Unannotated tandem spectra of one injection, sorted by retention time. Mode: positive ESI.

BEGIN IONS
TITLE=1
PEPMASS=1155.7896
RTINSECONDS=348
402.1194 114
498.1841 159
528.1897 134
542.2048 572
543.2126 108
558.2665 999
559.2679 299
620.2366 537
621.2416 302
626.2569 179
END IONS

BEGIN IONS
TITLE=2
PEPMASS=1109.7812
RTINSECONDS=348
347.1631 43
558.2654 323
559.2654 68
572.3293 244
573.3371 40
574.2400 999
575.2454 271
575.3145 50
576.2448 167
577.2374 46
END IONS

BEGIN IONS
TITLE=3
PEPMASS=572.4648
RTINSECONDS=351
235.0977 467
297.0311 398
301.1495 302
321.1648 306
373.2103 524
383.1066 348
387.1843 999
388.1873 455
555.2546 333
556.2543 321
END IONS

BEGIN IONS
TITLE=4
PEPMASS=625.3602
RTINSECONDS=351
114.0892 415
152.1053 109
170.1175 170
308.2207 999
309.2239 200
558.2657 273
559.2675 136
607.2091 170
608.1986 145
623.3767 180
END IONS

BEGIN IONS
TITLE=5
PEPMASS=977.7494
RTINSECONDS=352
500.2546 999
501.2577 284
502.2522 295
503.2543 71
END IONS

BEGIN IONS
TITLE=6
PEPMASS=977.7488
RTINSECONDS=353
500.2549 999
501.2578 218
502.2520 261
503.2563 61
END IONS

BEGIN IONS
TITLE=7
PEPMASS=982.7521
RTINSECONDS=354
330.2017 23
500.2542 999
501.2565 471
502.2523 826
503.2552 311
504.2812 45
558.2686 36
END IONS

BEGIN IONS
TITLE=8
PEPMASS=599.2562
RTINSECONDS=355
149.0218 480
193.0481 355
216.1012 759
386.2988 442
516.2134 379
547.6821 293
578.1353 999
579.1477 697
596.6032 403
597.3262 413
END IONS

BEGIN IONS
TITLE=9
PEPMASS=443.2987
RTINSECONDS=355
99.0453 634
154.0116 695
175.1127 829
232.1288 658
262.1770 646
267.1952 658
277.1421 999
284.1747 780
395.2453 732
401.9876 732
END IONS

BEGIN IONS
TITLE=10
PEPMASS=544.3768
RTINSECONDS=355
175.0732 522
177.0245 911
177.0914 901
185.1272 495
235.1432 504
272.1461 522
297.1223 486
317.1271 716
489.2523 522
542.2115 999
END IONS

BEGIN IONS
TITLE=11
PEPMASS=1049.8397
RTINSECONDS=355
500.2555 123
501.2563 101
502.2581 81
503.2820 81
526.2385 127
544.2527 104
558.2682 152
559.2708 85
572.3307 999
573.3347 380
END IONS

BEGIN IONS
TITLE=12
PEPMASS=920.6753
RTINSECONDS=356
330.2023 148
443.1959 150
444.1974 64
446.1931 58
500.2529 999
501.2532 320
502.2518 412
503.2850 312
504.2938 176
597.1005 71
END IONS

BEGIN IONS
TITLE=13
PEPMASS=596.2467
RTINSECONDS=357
149.0223 131
193.0487 100
206.0552 34
533.1044 24
577.1345 999
578.1365 345
579.1376 72
594.1577 39
596.2434 28
END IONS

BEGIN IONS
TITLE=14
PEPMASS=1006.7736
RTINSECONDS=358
330.2022 55
503.2865 209
504.2917 79
505.2913 22
526.2402 999
527.2437 358
528.2485 35
END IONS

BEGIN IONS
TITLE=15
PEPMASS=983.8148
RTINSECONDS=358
330.2029 331
331.2050 102
500.2536 44
501.2570 33
502.2517 33
503.2877 999
504.2896 337
505.2890 86
572.3353 24
573.3336 20
END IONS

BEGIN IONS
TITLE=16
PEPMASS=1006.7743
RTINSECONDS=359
330.2021 42
331.2055 35
500.2524 25
503.2858 181
504.2900 67
526.2405 999
527.2444 234
528.2479 72
558.2681 49
588.3112 23
END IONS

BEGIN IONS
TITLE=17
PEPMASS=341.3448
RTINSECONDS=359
137.0553 684
153.0844 643
165.0864 999
178.1356 643
183.1316 739
266.0968 698
284.1531 739
298.2162 807
325.2086 889
325.7866 657
END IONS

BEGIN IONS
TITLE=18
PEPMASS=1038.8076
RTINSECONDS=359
330.2001 46
331.1460 54
503.2867 196
504.2868 103
526.2405 146
540.2576 192
542.2239 52
558.2665 999
559.2709 327
560.2744 117
END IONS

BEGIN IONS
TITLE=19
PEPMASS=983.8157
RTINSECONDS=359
162.1045 97
330.2023 312
331.2050 284
500.2477 120
502.2686 106
503.2891 999
504.2885 439
527.2433 103
559.2792 153
599.1106 98
END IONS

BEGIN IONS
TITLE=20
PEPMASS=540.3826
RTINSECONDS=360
177.0896 999
178.0925 274
179.0938 109
217.0825 165
320.2570 97
331.1503 189
359.1680 79
498.4924 94
537.2892 92
538.2806 88
END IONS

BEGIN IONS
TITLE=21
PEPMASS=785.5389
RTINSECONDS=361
295.1136 905
381.1484 687
385.1458 737
395.1688 693
399.1616 999
409.1783 712
423.1943 806
485.1993 643
509.2368 593
595.2757 618
END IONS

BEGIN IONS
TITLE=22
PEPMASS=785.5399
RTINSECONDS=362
281.0976 724
295.1127 634
309.1301 619
323.1421 671
399.1602 500
409.1936 537
509.2315 999
542.2005 545
595.2701 753
681.3158 492
END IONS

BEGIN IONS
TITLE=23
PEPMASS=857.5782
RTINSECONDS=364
281.0974 612
295.1132 721
385.1440 660
395.1671 669
409.1836 852
481.2013 669
526.2397 999
558.2719 843
581.2567 579
667.2869 909
END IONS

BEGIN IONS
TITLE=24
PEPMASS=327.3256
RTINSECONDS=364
123.0797 650
177.0880 790
190.0111 686
237.2199 848
249.1668 790
251.1056 755
255.2313 999
285.2752 720
308.1302 650
325.3221 639
END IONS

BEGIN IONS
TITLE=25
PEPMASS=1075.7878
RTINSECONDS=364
331.1484 39
526.2413 720
527.2423 245
528.2408 78
541.2515 28
542.2123 36
558.2770 38
572.2836 999
573.2861 278
574.2900 66
END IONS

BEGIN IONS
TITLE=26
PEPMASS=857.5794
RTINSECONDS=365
281.0977 481
367.1355 476
409.1790 592
467.1833 634
495.2177 453
526.2454 999
557.2172 800
558.2680 458
571.2378 606
658.2650 472
END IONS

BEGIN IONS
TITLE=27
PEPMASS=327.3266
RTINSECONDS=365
111.9995 686
132.0050 626
149.1310 662
157.0065 710
209.1276 638
219.2181 674
237.2181 999
238.2196 650
262.1217 710
285.2842 614
END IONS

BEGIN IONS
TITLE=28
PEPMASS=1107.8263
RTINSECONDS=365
377.1738 124
526.2447 137
558.2644 999
558.3347 190
559.2687 393
560.2722 259
570.2718 200
572.2808 787
573.2836 322
574.2896 147
END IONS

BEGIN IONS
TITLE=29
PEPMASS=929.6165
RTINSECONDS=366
281.0999 463
367.1324 577
395.1716 467
471.1831 487
481.2041 692
539.2126 491
540.2207 422
557.2161 598
567.2418 999
653.2756 745
END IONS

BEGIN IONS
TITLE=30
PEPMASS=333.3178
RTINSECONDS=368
98.0571 923
177.0874 938
179.1111 707
191.1038 692
204.1384 907
287.2198 876
292.2261 861
293.1896 707
295.1797 723
315.1696 999
END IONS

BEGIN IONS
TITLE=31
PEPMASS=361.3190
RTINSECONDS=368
129.0740 586
131.0462 565
149.1089 586
161.0794 554
263.1274 532
278.0432 597
287.0377 554
301.0515 543
319.2041 999
320.1742 619
END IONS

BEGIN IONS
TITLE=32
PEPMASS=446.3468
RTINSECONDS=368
161.0516 723
161.0895 999
177.0900 768
191.0795 799
207.1405 815
267.0641 799
326.1017 830
420.1942 999
443.2961 984
444.2415 815
END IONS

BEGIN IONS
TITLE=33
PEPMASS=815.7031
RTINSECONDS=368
163.0758 709
177.0821 622
193.1117 999
313.2155 637
325.2183 752
423.0750 651
500.2554 651
502.0720 767
774.8633 825
778.3765 796
END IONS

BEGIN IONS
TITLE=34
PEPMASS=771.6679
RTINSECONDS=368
142.9386 981
226.9453 876
258.0295 999
328.0956 894
393.1379 894
444.7491 841
465.2762 894
572.3253 999
650.7900 911
767.5292 789
END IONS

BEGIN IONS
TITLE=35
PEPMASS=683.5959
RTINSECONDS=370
55.9398 999
193.0645 772
287.1790 863
287.2059 848
361.2287 878
365.1958 772
395.2078 999
491.1974 908
632.9821 848
634.7557 848
END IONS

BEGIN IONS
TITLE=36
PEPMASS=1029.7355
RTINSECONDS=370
478.2727 41
524.7188 41
526.2393 999
527.2429 259
528.2469 70
529.2574 56
558.2629 155
572.3273 75
573.3346 44
729.4243 40
END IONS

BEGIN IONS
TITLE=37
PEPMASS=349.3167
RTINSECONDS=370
140.1025 586
147.1156 562
182.1009 666
208.1412 631
209.8616 631
233.0565 586
272.0892 608
309.2115 631
315.0175 746
326.0547 999
END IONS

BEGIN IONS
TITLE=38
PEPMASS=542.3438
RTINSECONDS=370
112.0498 96
177.0889 212
178.1242 89
214.1422 137
215.1441 108
217.0829 127
314.2029 129
511.3455 147
540.2515 999
540.3632 401
END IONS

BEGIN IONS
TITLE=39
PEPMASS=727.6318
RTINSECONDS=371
149.1307 526
159.0788 494
192.0925 642
259.1814 568
273.1453 999
367.1952 673
372.1808 579
420.1409 547
497.2719 547
593.3104 600
END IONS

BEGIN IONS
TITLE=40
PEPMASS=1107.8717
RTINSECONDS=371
159.9598 43
526.2418 185
558.2675 999
559.2724 365
560.2751 78
562.3478 65
563.3483 67
572.3294 503
573.3335 130
574.3368 133
END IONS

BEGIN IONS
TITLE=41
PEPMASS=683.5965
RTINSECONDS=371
105.0286 773
177.0952 822
179.0710 806
227.0022 983
317.1651 822
320.2595 999
369.2163 918
383.1911 838
662.2366 983
680.3751 870
END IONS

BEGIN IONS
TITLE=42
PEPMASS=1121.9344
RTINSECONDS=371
384.0212 79
526.2437 85
558.2620 147
559.2602 74
572.3310 999
573.3314 434
574.3320 74
586.3447 93
588.3077 114
1044.3707 69
END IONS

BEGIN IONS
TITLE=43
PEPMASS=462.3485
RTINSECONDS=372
111.8769 854
114.0895 898
232.1880 927
260.1493 782
319.1025 999
365.1915 955
372.2032 898
402.2126 999
443.2737 985
447.3033 797
END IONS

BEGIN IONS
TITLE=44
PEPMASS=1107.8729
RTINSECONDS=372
526.2418 38
527.2402 44
541.3652 34
558.2668 999
559.2706 368
560.2726 75
562.3469 62
572.3298 587
573.3364 130
574.3304 41
END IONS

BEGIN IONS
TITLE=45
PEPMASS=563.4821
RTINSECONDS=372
177.0927 666
277.1552 508
377.2038 717
378.2065 429
449.2621 536
550.3492 971
560.2711 999
560.3358 412
561.2757 689
561.3583 356
END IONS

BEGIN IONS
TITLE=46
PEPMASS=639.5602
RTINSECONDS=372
114.0597 327
213.1140 351
361.2259 565
553.3105 458
562.3464 708
572.3243 999
573.3405 779
589.1962 351
625.3641 339
637.2742 339
END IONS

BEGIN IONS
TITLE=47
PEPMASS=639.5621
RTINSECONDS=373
141.1118 139
226.9489 159
271.0648 139
361.2321 139
376.2522 131
387.1864 339
459.2482 188
476.6534 134
572.3282 999
573.3278 306
END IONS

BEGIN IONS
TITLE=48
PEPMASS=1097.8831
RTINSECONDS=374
488.2497 160
548.2739 420
549.2810 188
550.2709 181
551.2793 106
558.2635 311
559.2744 82
572.3311 999
573.3339 225
574.3350 95
END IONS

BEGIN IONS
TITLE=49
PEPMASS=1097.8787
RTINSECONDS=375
488.2539 185
548.2748 371
549.2762 173
550.2911 209
550.3009 166
558.2692 553
559.2676 364
572.2830 999
573.2841 360
573.3295 166
END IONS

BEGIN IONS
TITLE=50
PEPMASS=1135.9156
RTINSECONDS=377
572.2833 999
573.2849 324
574.2876 85
575.2949 34
586.3453 462
587.3499 180
588.2580 700
588.3477 67
589.2600 211
590.2584 83
END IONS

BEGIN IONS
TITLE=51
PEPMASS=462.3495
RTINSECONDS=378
133.0670 270
135.1202 256
140.1065 256
143.0282 290
260.1601 290
384.2512 328
402.2133 999
403.2221 309
404.1988 347
441.3244 319
END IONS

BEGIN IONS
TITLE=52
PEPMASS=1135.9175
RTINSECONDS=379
572.2829 999
573.2859 286
574.2881 66
586.3466 537
587.3490 185
588.2529 49
588.3530 40
END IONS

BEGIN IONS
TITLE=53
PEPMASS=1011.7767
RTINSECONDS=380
331.1456 36
462.2326 46
506.2635 70
509.2586 36
526.2407 131
572.2819 999
573.2884 325
574.2885 88
586.3445 170
587.3488 103
END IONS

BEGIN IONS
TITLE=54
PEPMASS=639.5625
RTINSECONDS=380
206.1689 104
214.1405 118
220.0959 104
264.1227 147
285.2174 124
564.3644 268
565.3641 134
572.2825 999
573.2854 441
574.2969 118
END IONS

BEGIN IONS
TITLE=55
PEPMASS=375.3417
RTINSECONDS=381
107.0481 608
140.1106 651
177.0485 489
197.1376 575
257.2220 543
258.2251 999
281.2317 641
284.1460 554
329.1673 500
353.2331 597
END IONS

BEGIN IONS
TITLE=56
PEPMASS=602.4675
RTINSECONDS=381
162.1256 686
214.1508 731
217.1080 805
241.1899 671
278.1997 835
334.1795 999
386.3219 790
479.2438 850
599.3359 716
599.8497 775
END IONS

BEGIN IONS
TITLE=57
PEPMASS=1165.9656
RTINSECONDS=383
586.3432 27
602.3215 999
603.3238 398
604.3240 136
605.3257 46
END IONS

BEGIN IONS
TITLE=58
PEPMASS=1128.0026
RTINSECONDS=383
196.1324 45
214.1435 176
215.1437 37
314.1949 86
385.2689 103
536.3677 51
564.3655 999
565.3674 318
566.3721 68
586.3455 53
END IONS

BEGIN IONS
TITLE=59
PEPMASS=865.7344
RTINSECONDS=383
526.7965 57
565.3633 44
583.3383 999
583.8408 777
584.3420 274
584.8391 69
585.8387 83
586.3452 100
586.8428 76
602.3172 47
END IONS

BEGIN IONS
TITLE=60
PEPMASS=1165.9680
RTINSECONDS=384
586.3462 38
587.3468 21
602.3204 999
603.3243 422
604.3221 175
605.3248 41
END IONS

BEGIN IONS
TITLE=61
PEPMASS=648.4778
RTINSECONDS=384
317.1202 841
318.1214 350
333.1132 757
335.1305 778
389.1698 999
401.2029 350
407.1814 358
530.2531 903
548.2632 337
586.3457 549
END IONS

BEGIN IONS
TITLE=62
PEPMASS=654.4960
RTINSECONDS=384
373.2086 47
401.2038 189
402.2048 58
473.2664 52
474.2743 30
514.2891 50
586.3477 999
587.3489 317
588.3540 62
609.3323 37
END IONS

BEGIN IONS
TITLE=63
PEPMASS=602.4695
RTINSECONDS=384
177.0271 836
211.1094 999
226.9607 836
244.1501 799
304.1774 817
338.1633 799
523.7519 799
599.1135 836
599.3607 999
600.3434 799
END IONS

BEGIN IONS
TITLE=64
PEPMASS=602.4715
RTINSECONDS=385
113.0598 779
289.1486 863
305.1428 863
312.1067 999
386.1724 779
500.6934 881
569.4906 915
595.3799 813
599.8409 795
600.1262 999
END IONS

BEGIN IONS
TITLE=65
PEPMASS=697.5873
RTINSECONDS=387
182.0155 425
239.0554 466
286.1548 441
337.2414 524
375.2518 699
381.2141 441
387.2298 999
502.2886 583
585.2216 416
654.3301 416
END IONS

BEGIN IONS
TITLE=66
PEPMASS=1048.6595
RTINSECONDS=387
401.2036 35
586.3467 999
587.3504 280
588.3531 115
END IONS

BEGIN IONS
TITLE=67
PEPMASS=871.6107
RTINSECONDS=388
375.2534 999
399.1608 521
423.1979 374
446.2476 786
447.2463 327
448.2340 587
586.3330 611
595.2656 440
681.3082 398
767.3412 365
END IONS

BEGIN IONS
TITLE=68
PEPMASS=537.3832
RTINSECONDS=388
159.0805 69
162.0625 75
177.0910 999
178.0949 142
179.0964 76
291.1576 70
330.2026 201
331.2063 68
342.1842 79
518.2741 70
END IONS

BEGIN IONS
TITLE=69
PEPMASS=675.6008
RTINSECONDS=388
141.0611 100
196.1328 999
197.1373 120
217.1075 92
357.1440 84
375.2507 153
402.7237 89
466.2883 98
480.3038 170
596.2966 124
END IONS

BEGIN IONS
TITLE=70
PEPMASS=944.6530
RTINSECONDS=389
281.0987 119
295.1108 150
495.2153 83
526.2427 86
557.2229 84
586.3419 440
587.3492 425
588.3507 999
589.3536 138
667.2859 95
END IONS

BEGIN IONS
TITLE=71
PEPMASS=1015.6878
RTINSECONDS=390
234.1483 433
281.0962 323
453.1732 445
481.2070 302
539.2096 466
558.2650 319
567.2326 563
586.3444 999
587.3455 357
643.2546 386
END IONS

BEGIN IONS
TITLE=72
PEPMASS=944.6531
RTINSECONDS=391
371.1897 89
453.1672 112
500.2560 88
586.3421 428
587.3501 853
588.3521 999
589.3552 204
627.4086 84
629.1943 94
713.0082 83
END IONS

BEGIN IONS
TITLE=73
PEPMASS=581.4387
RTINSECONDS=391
55.9092 529
214.1644 231
301.1521 487
314.1953 384
373.2124 303
375.2479 350
401.2095 453
514.2796 269
564.3666 999
565.3687 273
END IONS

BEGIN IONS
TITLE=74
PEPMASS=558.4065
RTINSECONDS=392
167.1080 318
177.0896 999
215.0943 300
217.0424 306
225.1646 318
250.1035 445
253.1548 300
331.1524 629
525.6827 300
541.2622 387
END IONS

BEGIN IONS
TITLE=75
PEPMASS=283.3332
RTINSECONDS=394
111.0773 614
182.1067 578
185.1160 578
206.0538 566
219.1147 602
223.1006 590
241.1553 578
247.2503 590
268.2620 614
281.2643 999
END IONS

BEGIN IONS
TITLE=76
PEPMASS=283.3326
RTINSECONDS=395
109.0502 779
109.1043 779
137.0578 779
167.0421 999
185.1378 949
199.1457 847
208.1130 779
222.1239 762
226.1309 745
265.2451 915
END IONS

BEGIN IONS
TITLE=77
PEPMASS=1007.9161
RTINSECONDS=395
202.0148 89
338.1888 77
444.3069 999
445.3117 295
448.2507 84
452.0971 84
586.3438 323
587.3457 240
588.3390 72
631.4191 74
END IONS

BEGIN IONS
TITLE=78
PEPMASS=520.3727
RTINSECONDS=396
131.0627 428
140.1101 443
177.0907 999
308.2266 541
441.3043 398
460.2175 586
517.2604 916
517.3646 781
518.2645 676
518.3729 466
END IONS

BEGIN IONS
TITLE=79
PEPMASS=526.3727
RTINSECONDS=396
109.0958 467
174.0506 709
177.0877 999
206.1708 495
215.0716 728
217.0819 625
292.0827 476
349.1257 598
434.2842 476
523.2390 822
END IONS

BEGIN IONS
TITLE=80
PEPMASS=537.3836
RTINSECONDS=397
159.0794 172
177.0901 999
178.0930 130
330.2002 143
331.2061 117
407.1762 108
482.1479 99
504.2466 119
518.2717 99
535.3386 97
END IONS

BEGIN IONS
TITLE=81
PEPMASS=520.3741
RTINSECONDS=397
177.0884 674
219.0733 461
228.0948 521
232.1217 469
339.9727 461
501.2576 469
517.2434 564
517.3688 999
518.2540 572
518.3796 581
END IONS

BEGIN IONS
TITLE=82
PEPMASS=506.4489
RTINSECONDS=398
141.0680 282
162.0670 279
177.0881 999
178.0916 232
188.1006 229
280.2054 275
288.1507 249
403.1656 269
503.2551 249
504.2611 203
END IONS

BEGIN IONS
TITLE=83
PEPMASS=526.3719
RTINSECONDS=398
168.1053 378
177.0903 817
217.0821 385
308.2259 466
331.1538 439
334.1528 432
483.3202 466
523.2427 999
523.5958 729
524.2488 635
END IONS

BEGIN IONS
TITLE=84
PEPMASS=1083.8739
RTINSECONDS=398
131.0854 57
481.2087 51
520.2432 243
521.2538 81
522.2382 102
526.2403 56
572.3188 61
586.3452 999
587.3507 340
588.3447 86
END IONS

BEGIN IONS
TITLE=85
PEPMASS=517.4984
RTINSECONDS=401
147.0945 454
148.0712 350
198.0910 318
235.0905 311
308.2269 402
309.2269 331
317.1506 311
354.2165 318
457.2232 999
515.3671 344
END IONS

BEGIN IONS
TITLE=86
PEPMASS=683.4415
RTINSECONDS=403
227.1312 278
375.2514 336
523.2411 371
539.2464 478
553.2507 955
567.2217 692
568.2197 366
582.2457 999
582.4996 283
583.2522 443
END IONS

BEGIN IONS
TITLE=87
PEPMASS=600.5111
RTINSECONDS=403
263.1078 279
334.1894 296
385.6834 329
387.2214 525
401.2043 731
415.2184 999
416.2236 441
487.2814 586
572.3525 402
597.3357 290
END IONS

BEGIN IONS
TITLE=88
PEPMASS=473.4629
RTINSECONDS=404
140.9216 761
154.0880 888
158.9702 745
188.0762 951
341.2143 919
343.1211 951
348.9402 745
376.2026 999
421.3112 745
433.6625 761
END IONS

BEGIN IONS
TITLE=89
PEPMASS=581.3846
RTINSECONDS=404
196.1316 245
214.1409 308
401.1998 324
501.2273 330
519.2416 261
563.2203 242
564.3654 393
565.3658 342
578.3729 999
579.3842 534
END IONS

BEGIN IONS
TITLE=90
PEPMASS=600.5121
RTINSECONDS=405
210.1449 231
301.1460 231
315.1679 318
373.2071 468
387.2234 471
401.2048 999
402.2070 387
415.2185 647
473.2605 283
528.2976 208
END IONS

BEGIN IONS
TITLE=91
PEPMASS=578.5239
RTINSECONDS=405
100.1070 674
200.1620 552
210.1443 697
228.1552 947
399.2904 679
564.3653 999
574.3481 494
575.3451 854
575.4111 494
576.3516 685
END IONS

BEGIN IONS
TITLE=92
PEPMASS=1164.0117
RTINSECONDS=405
275.1795 97
586.3428 639
587.3491 399
588.3570 430
589.3642 208
600.3608 999
601.3611 475
602.3253 200
602.3583 194
604.3381 111
END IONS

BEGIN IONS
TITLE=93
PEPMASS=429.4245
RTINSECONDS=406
139.0097 538
173.0955 538
212.1219 538
255.2171 582
310.0947 549
323.0852 648
368.1859 736
374.1976 845
423.2447 571
427.3206 999
END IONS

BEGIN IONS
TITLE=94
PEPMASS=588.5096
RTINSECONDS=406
196.1314 66
303.1662 161
373.2097 82
375.2252 165
401.2047 168
403.2194 438
404.2228 91
473.2591 74
475.2767 134
586.3467 999
END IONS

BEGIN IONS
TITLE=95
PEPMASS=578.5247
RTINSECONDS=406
100.1109 486
177.0938 433
187.1561 402
196.1312 312
200.1639 312
210.1465 365
228.1572 999
328.2084 444
564.3651 761
566.3766 608
END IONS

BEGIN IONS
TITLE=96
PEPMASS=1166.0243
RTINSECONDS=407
586.3481 314
587.3472 110
588.3602 489
589.3657 167
600.3603 999
601.3647 434
602.3226 155
602.3630 159
604.3355 559
605.3287 163
END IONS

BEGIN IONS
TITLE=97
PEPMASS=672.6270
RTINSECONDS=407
304.1662 999
370.1629 918
385.2415 729
399.2122 715
417.2441 945
427.2583 783
466.2916 702
518.2951 756
588.3585 999
594.3885 702
END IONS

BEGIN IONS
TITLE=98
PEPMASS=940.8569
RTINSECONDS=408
227.1189 32
375.2457 96
376.2498 49
475.2718 40
564.2111 28
586.3480 228
587.3502 37
588.3605 999
589.3641 436
590.3687 98
END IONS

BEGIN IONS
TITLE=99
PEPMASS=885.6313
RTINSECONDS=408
98.0616 209
295.1112 292
409.1779 251
423.1936 278
509.2376 285
585.2556 216
586.3376 310
588.3590 999
589.3658 386
590.3585 379
END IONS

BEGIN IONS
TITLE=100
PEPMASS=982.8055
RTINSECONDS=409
417.1856 32
418.1886 22
419.2739 63
473.2649 37
586.3442 416
587.3486 162
588.3605 999
589.3630 376
590.3649 91
END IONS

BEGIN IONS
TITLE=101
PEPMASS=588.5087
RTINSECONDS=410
301.1535 90
303.1666 103
373.2093 101
375.2241 143
401.2031 287
403.2186 234
404.2219 92
473.2616 188
516.3049 77
586.3481 999
END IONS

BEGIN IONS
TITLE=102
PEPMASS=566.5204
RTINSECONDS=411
168.1384 148
186.1488 306
196.1299 257
214.1427 474
215.1438 113
285.2098 141
314.1965 260
333.2151 118
385.2610 179
564.3648 999
END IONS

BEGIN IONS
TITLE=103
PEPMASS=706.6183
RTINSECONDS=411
114.0914 322
134.0965 240
156.1349 212
165.0888 222
230.1506 191
266.1379 999
292.1563 194
294.2403 233
308.2205 530
417.2416 191
END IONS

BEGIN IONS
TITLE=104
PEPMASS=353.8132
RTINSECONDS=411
91.0520 595
146.0964 658
152.1024 618
164.1038 682
216.0386 515
252.1589 777
288.9173 682
308.2168 999
318.6833 468
325.6913 666
END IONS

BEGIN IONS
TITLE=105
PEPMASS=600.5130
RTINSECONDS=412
301.1506 441
373.2083 195
387.2256 356
401.2042 999
402.2073 212
415.2200 548
416.2194 171
487.2773 482
488.2814 100
514.2894 90
END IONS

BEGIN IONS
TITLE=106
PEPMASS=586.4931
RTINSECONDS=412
301.1505 331
373.2073 416
374.2104 290
375.2202 317
401.2023 999
402.2049 361
403.2179 357
473.2616 334
474.2606 224
583.1641 324
END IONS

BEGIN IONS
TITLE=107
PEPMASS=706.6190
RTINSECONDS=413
139.1143 352
202.1194 326
254.1372 505
266.1306 778
294.2428 489
304.1568 379
308.2255 999
320.2232 452
347.2191 373
555.3424 578
END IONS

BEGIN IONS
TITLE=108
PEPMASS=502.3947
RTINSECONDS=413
160.1189 255
177.0907 744
246.1062 265
332.1660 265
382.6996 289
434.1515 260
466.2936 284
486.2596 289
499.2748 999
500.2717 671
END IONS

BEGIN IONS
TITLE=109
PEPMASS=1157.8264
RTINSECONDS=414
502.2729 33
510.1233 21
564.3613 21
578.1597 60
580.1604 48
586.3467 135
587.3506 27
600.3635 999
601.3647 385
602.3691 103
END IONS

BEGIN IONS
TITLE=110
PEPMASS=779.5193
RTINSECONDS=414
150.0293 304
210.1415 321
235.0953 456
321.1676 841
383.1148 514
502.2649 999
503.2710 409
505.2636 380
555.2496 438
693.2523 759
END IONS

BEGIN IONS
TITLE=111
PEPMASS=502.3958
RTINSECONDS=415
177.0893 999
500.2645 900
END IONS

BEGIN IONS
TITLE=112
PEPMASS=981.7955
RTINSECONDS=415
502.2699 999
503.2727 235
504.2678 259
505.2700 86
END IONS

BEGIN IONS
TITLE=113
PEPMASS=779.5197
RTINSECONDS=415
149.0203 370
235.0926 556
321.1665 377
383.1158 615
502.2691 549
504.2727 384
577.2381 350
596.2553 390
693.2441 999
696.2696 350
END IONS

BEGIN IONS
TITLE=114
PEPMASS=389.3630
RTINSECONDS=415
136.9783 292
237.1461 242
250.1760 338
261.0876 401
261.2068 839
262.1758 999
302.2097 411
311.2534 515
315.1686 292
372.2892 420
END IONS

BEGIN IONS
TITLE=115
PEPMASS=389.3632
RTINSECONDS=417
207.1534 534
234.0944 516
260.2012 576
261.2017 542
262.1819 999
302.2134 610
309.1990 796
368.7253 432
372.3069 542
387.2546 669
END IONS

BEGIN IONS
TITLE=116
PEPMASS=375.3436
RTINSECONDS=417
126.0986 454
135.1100 481
172.1143 999
173.1273 454
182.1578 490
207.1665 473
237.2231 672
254.2474 727
299.0656 627
317.2180 717
END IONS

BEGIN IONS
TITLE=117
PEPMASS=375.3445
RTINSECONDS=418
133.1120 320
233.0629 289
237.2146 289
293.1995 302
295.2224 999
295.8942 308
305.2123 302
309.1989 484
336.1569 302
373.2239 302
END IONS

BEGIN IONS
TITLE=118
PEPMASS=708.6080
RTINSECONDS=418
146.1187 853
247.1503 792
250.0778 609
289.1451 609
324.1313 609
437.2090 634
489.3148 804
588.3593 999
623.9999 707
705.4324 609
END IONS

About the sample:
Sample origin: Cyanobacteria
MS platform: maXis
Preparation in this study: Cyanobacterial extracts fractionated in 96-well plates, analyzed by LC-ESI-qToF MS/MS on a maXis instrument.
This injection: method: LC-ESI-qToF MS/MS, maXis
Data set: Cyanobacteria
